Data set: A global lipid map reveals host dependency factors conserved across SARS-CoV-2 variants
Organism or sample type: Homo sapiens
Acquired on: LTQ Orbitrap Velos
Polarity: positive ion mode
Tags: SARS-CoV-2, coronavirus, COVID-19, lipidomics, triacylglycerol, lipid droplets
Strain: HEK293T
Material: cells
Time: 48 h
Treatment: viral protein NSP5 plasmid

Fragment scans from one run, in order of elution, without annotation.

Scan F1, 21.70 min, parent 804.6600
184.1412,129 385.2067,134 386.2960,289 387.3798,133 418.2908,324 419.3570,714 420.4162,404 464.4688,50 605.5752,220 619.6964,237 663.5927,999 664.7361,65 680.9521,61 681.7331,58 744.5285,64 745.6578,750 746.6554,272 760.8866,61 761.5897,661 774.9451,50 786.7104,161

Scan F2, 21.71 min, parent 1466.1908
720.6187,971 721.6348,772 734.6219,144 735.7017,126 746.5992,985 747.6267,999 760.6062,151 761.7411,155 903.7694,51 904.7252,75 929.6310,103 930.6926,85 1408.3713,108

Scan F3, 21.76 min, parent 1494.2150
746.6055,604 747.6219,999 748.6310,457 760.6498,106 761.6450,156 762.6388,87 929.7632,47 930.7172,77 931.6765,69 1435.2614,63

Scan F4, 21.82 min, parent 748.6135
184.0643,999 185.0563,261 186.0576,101

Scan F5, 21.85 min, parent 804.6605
390.2763,999 415.3039,543 663.5251,93 786.6057,113

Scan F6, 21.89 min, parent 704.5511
95.0859,49 97.1013,43 109.1016,64 184.0738,213 266.2866,129 267.2883,92 313.2766,110 314.2774,106 315.2816,63 339.2906,679 340.2939,999 341.2967,749 364.2613,64 365.2661,93 366.2686,56

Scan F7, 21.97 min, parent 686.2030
266.3014,257 267.2544,185 341.1828,169 342.0392,83 343.0506,142 355.0642,112 356.0830,61 357.0773,123 399.4555,55 429.0824,476 430.1404,394 431.0944,999

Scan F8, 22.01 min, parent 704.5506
312.3080,51 339.3669,179 340.3226,306 341.3170,236 364.2987,609 365.3064,999 366.2881,525 392.3110,123 393.3168,186 394.3244,123 563.5737,516 686.5626,366

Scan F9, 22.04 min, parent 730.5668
95.0860,45 184.0736,156 292.2994,85 293.3045,70 339.2901,573 340.2934,999 341.2962,576 390.2792,61 391.2789,105 392.2814,75

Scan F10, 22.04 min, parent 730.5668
339.2789,170 340.2957,303 341.2775,158 390.2856,675 391.2874,999 392.2776,637 712.5264,297

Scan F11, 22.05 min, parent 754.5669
361.2477,156 362.2485,341 363.2569,229 392.2881,679 393.2869,999 394.2502,580 613.5485,91 695.5317,74 711.4802,81 735.6701,41 736.5836,376

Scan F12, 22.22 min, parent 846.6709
184.0578,160 578.5164,50 661.6929,819 684.6947,44 705.6564,122 788.0275,102 788.6673,999

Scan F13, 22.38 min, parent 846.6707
661.6873,999 705.5842,372 786.6920,72 787.7214,63 788.6715,246

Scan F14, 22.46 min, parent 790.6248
167.9803,41 184.0739,999 185.0775,184 186.0782,48 506.2633,40

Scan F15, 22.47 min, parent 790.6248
183.9937,999 185.0039,190 186.0108,69 441.2525,72 506.2427,271 508.3176,53 747.5078,122

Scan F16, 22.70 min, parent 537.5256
99.0905,124 113.1525,139 123.0730,70 127.0109,157 137.1573,118 141.1267,178 151.1563,48 155.2041,180 165.1756,47 169.1580,184 225.2061,338 239.2818,133 257.2772,93 263.2651,296 280.3317,73 281.2678,999 282.3039,87 297.3254,472 299.3378,157 519.6139,128

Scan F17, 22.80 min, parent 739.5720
264.2251,44 400.3333,41 559.6914,64 576.6668,49 598.6531,41 615.6133,431 616.5652,41 619.7772,47 641.6907,147 695.5872,190 696.5863,999

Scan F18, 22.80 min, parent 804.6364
184.0738,513 185.0775,80 804.6364,999

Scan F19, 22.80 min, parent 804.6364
184.0370,999 185.0239,175 186.0286,46 680.6316,43 746.5339,69 760.5698,452 761.5724,231

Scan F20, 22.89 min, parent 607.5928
95.0861,74 97.1013,44 217.2176,41 439.2013,138 495.2675,999 551.3312,520

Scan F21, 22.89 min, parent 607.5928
299.3402,190 346.3412,133 347.3949,302 495.3696,149 537.3790,41 550.4390,94 551.4127,999 571.4155,135 572.6154,996 589.8105,114 590.6360,817

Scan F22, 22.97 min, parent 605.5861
265.2916,160 299.2339,710 346.3214,697 570.4935,999 575.6923,46 586.6872,74 587.7294,294 588.5864,798

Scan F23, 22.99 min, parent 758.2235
91.0577,92 149.0455,436 167.0560,277 184.0738,58 221.0852,287 225.0437,312 239.0959,268 281.0521,354 285.0107,126 299.0629,999 341.0189,211 344.9776,177 355.0712,370 359.0297,722 415.0382,486 429.0901,170 475.0053,63 503.1087,41

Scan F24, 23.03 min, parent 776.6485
184.0419,999 185.0531,215 186.0659,49 414.3353,45 635.6026,80 653.7025,45 733.5060,651

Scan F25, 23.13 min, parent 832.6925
184.0957,50 355.2249,42 414.6777,44 415.4750,153 418.4545,235 446.2806,61 492.5499,43 523.3522,96 551.5230,64 647.8059,259 691.7426,261 708.8065,40 730.6414,143 731.7692,579 773.7413,150 774.7865,999 775.7681,120 788.4458,48 789.7186,60 796.8062,55 814.7308,111

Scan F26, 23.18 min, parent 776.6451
184.0310,999 185.0514,198 186.0553,70

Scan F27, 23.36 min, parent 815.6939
184.0491,999 185.0339,206 186.0954,79 755.5639,91 756.7062,46 796.6357,134 797.6779,216

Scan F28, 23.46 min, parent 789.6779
184.0870,999 185.0917,258 186.0660,67 770.8643,50 771.8633,114

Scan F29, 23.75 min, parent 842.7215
184.0300,211 604.5950,156 622.5671,92 766.6772,999 782.8310,42 784.1396,188 784.7415,270 799.6196,60

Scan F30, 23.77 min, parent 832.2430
149.0454,151 164.0088,62 167.0560,89 184.0739,541 185.0775,78 221.0851,210 225.0438,142 239.0957,244 281.0519,123 285.0107,86 299.0627,423 341.0190,55 344.9767,47 355.0710,999 359.0294,198 415.0379,222 418.9949,46 429.0899,105 489.0563,43 788.5681,88

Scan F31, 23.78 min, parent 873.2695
120.9665,465 146.9819,189 164.0090,729 184.0743,173 185.0773,70 309.2797,98 335.3315,41 423.3853,42 454.9380,45 468.9784,40 525.5068,42 552.2732,46 709.6130,356 710.6205,170 731.5975,999 732.6004,492 749.6083,70 788.5533,191 790.5753,44 791.5690,48 813.5735,91 814.5762,108 815.5815,113 829.5748,227

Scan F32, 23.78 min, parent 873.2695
687.7180,59 731.6795,880 732.7341,519 749.7191,72 788.6440,138 790.6997,217 791.6539,98 812.6619,61 813.6402,308 814.6387,344 815.7437,92 829.5167,999 830.5525,539 831.3531,42 854.9011,71 855.6259,45

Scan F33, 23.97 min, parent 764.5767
146.9825,416 600.6100,42 640.6031,999

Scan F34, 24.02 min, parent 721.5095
119.8718,63 184.0744,999 185.0783,211 193.8447,62 223.2114,67 284.2016,72 321.0417,60 323.2382,56 394.9938,73 425.9547,70 503.9693,69

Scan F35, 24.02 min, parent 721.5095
184.0621,999 185.1055,203 335.1996,66 411.4965,66 417.4425,56 423.2984,87 435.6821,69 437.3110,177 465.3996,102 483.5615,57 574.6107,88 579.6191,83 580.6755,154 597.5934,297 601.6558,76 617.6884,53 623.5187,529 639.6797,110 647.6765,87 661.5464,304 663.4850,138 664.3981,55 675.2908,84 688.6675,59 689.9967,67 699.3792,58 702.6677,153 703.6053,112

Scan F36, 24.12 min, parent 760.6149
184.0490,214 364.2689,165 365.2761,217 366.3104,96 367.3249,185 368.3480,322 369.3448,211 392.3430,616 393.3220,999 394.3237,523 395.3647,60 396.3500,105 397.3890,70 420.4238,41 421.3566,78 422.4188,55 619.6021,52 741.7102,63 742.6577,420

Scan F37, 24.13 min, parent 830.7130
184.0740,999 185.0775,164 186.0785,44

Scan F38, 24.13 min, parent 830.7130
184.0443,999 185.0508,152 186.0424,44 668.7536,177 786.7413,53 787.6751,136

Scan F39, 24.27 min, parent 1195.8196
563.2374,165 564.3410,260 619.3151,187 620.3652,237 675.3860,511 676.4680,416 728.0292,185 729.2468,999 730.3273,642 731.3834,587 732.4741,686 733.4324,152 783.9971,119 784.6412,205 785.2742,683 786.2648,913 787.2444,246 788.5719,99 839.8813,187 840.8372,492 841.5964,562 842.4579,667 844.6860,228 896.7446,326 897.4601,224 898.3394,688 899.4266,141 954.3353,143

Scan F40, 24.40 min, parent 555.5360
273.8412,42 288.3537,306 313.3096,194 341.2877,73 473.5098,58 502.8909,165 521.4800,63 536.4723,67 537.7304,999 538.6617,89

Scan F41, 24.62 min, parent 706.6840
184.0293,389 356.3781,184 449.4492,63 453.0085,71 454.2913,155 547.5588,62 562.5463,78 576.6252,161 579.4020,317 580.4811,941 582.6608,73 604.5974,128 622.5314,91 630.6642,999 634.6599,97 644.3723,86 646.8452,130 647.6062,51 648.6580,357 666.5920,150 675.7039,329 688.5874,699 689.3185,69 706.6918,930

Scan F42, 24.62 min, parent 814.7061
184.0741,999 185.0774,61 252.2682,63 264.2696,294 265.2732,316 266.2770,77 271.2384,41 274.7970,42 283.2835,40 315.2312,41 721.3920,51

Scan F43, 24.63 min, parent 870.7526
183.9952,99 632.6210,163 650.5229,77 794.6619,999 811.4467,60 812.6089,373

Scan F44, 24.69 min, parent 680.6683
219.1628,50 249.2321,44 292.2274,110 296.3414,44 299.1543,79 304.3764,73 311.7294,50 321.3418,67 355.4278,57 368.3945,220 422.7720,97 440.3243,140 468.4831,104 471.1769,85 474.3809,69 604.6267,899 619.4847,50 620.6982,250 621.7038,175 622.7182,763 623.4691,45 626.9252,53 632.9196,88 635.9683,67 662.6837,999 663.6447,716

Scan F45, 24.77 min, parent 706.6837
158.9901,51 184.0739,999 186.9710,54 198.1557,61 431.3485,61 438.1030,57 466.8497,93 535.4970,60 558.2817,53 580.3621,129 596.5710,62 617.9286,58 639.5793,79 676.0502,86 690.7479,62

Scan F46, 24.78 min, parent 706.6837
184.0399,678 193.1046,60 337.3681,64 383.2849,103 433.0468,55 453.1544,56 454.3716,119 466.1318,96 468.8047,93 509.6168,59 560.5428,74 565.5139,115 575.6260,78 579.3945,188 580.4903,999 581.2262,106 630.6890,442 638.7552,88 646.8302,245 648.6232,461 650.7704,86 670.5252,87 674.5188,54 675.5782,355 677.9208,90 686.7273,84 688.6978,787 689.7059,271

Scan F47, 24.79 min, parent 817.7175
184.0319,999 676.7050,62 693.6459,55 799.7627,89

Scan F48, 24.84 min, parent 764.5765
184.0575,127 185.9848,45 416.3691,41 425.3981,156 426.2745,96 510.4117,80 579.5507,109 606.9665,46 623.5846,143 640.5792,237 663.4639,56 693.5789,40 701.5770,61 703.4629,62 704.6302,83 705.5045,48 706.5636,125 721.6444,43 745.5723,715 746.5972,999 747.6368,64 748.6116,90

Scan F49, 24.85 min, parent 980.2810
95.9964,57 130.1125,47 149.0453,420 150.9869,50 167.0562,324 221.0857,423 225.0440,565 239.0952,449 255.3006,46 281.0504,213 285.0104,229 299.0627,762 311.1684,54 337.3845,53 341.0192,211 344.9796,119 355.0715,601 359.0292,999 400.9836,110 415.0390,379 418.9974,78 422.2770,50 429.0912,191 474.3888,53 498.6968,50 607.4579,50 640.8032,49 822.5418,53

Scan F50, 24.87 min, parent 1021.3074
839.7886,364 882.0211,44 939.8420,47 940.8702,90 962.6273,99 963.7394,999 978.6519,51

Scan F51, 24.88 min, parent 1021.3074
403.3215,153 416.2885,168 443.2898,173 623.4597,193 627.6332,164 664.4810,290 709.8456,238 742.7212,181 749.9199,162 764.7991,222 817.5121,179 834.7975,366 851.8534,159 860.8027,256 869.1052,387 878.7879,253 905.2922,191 933.9659,218 940.0266,192 946.5742,208 960.7668,450 961.8879,781 962.6223,492 971.9459,156 979.7744,173 989.0901,999 989.9350,172 1004.1626,157
